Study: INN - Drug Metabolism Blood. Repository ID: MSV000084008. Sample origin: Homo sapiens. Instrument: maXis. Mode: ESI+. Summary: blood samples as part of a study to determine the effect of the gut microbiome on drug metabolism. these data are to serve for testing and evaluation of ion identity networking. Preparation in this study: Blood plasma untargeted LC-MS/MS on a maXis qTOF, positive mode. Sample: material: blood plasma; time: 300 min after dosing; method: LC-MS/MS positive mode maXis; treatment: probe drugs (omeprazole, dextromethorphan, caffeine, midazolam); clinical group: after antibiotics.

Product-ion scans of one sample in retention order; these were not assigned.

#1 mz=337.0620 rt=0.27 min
132.0020/3, 138.0515/3,
146.0188/2, 160.0359/2,
175.0443/2, 178.0077/2,
189.0592/1, 190.0108/1,
203.0768/5, 204.0240/15,
217.0562/2, 221.0872/1,
233.0517/2, 247.0652/3,
261.0450/1, 279.0574/10,
280.0579/1, 337.0625/100

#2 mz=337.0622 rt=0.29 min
138.0523/2, 164.0326/1,
175.0452/2, 178.0082/3,
182.0423/2, 203.0386/1,
203.0755/3, 204.0242/13,
217.0564/4, 221.0486/2,
221.0864/2, 233.0526/3,
235.0668/2, 247.0683/5,
261.0473/1, 279.0575/8,
293.0751/2, 337.0622/100

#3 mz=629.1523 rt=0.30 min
315.0803/14, 337.0621/100,
338.0656/13, 629.1521/9

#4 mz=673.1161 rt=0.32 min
253.0165/2, 290.0778/2,
293.0934/4, 309.0435/2,
315.0814/52, 316.0825/11,
317.0774/3, 331.0546/10,
337.0616/48, 338.0608/7,
355.0682/3, 374.9959/2,
381.0234/19, 382.0207/5,
454.9586/3, 455.9611/3,
504.9441/2, 673.1145/100

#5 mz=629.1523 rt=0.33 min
204.0256/2, 315.0808/11,
337.0617/100, 338.0646/13,
339.0679/3, 629.1508/11

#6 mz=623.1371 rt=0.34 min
243.0657/5, 251.0331/4,
287.0538/11, 305.0652/10,
331.0493/100, 331.9517/5,
332.0508/14, 333.0577/4,
337.0608/8, 349.0514/8,
393.9669/4, 455.9862/5,
475.9947/7, 477.9949/8,
540.0043/29, 540.9976/4,
558.0229/7, 623.1366/26

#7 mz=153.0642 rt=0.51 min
136.0360/13, 136.9126/15,
153.0663/100

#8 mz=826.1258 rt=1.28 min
188.0690/19, 203.0462/6,
205.0979/52, 207.0972/5,
227.0797/5, 331.9460/5,
351.9522/6, 393.9585/5,
402.9803/5, 539.9958/4,
566.8640/6, 619.9625/6,
622.0303/100, 623.0379/19,
644.0191/11, 646.0094/5,
704.6962/4, 741.9620/4

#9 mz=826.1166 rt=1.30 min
83.0340/3, 188.0728/5,
205.0991/16, 206.0970/5,
207.1102/3, 249.0592/6,
431.1616/5, 540.0030/3,
541.0157/3, 621.4572/6,
622.0325/100, 623.0385/20,
624.0306/6, 644.0089/8,
644.7441/3, 724.8732/3,
736.8425/4, 741.8964/4

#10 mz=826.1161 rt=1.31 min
188.0717/12, 189.0761/9,
205.0969/25, 205.1402/5,
206.0997/8, 227.0817/4,
249.0567/4, 274.9300/4,
526.0809/3, 539.9884/4,
582.3000/5, 619.8528/3,
622.0311/100, 623.0300/11,
644.0002/4, 658.5892/3,
784.1417/3, 818.9427/3

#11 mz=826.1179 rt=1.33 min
188.0719/19, 189.0734/4,
190.0781/2, 205.0959/35,
206.0965/10, 249.0654/6,
477.9878/3, 512.7286/4,
540.0072/10, 621.9220/4,
622.0307/100, 623.0334/16,
623.3801/3, 624.0598/4,
678.9869/2, 690.8442/3,
727.0958/3, 755.0364/3

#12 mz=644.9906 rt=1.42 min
189.0857/81, 206.1008/100,
249.0539/83, 335.0064/95,
340.3766/81, 347.0146/71,
469.1031/44, 513.0255/49,
546.8259/59, 583.8610/59,
624.9539/63, 627.6292/73,
630.3809/95, 630.7922/39
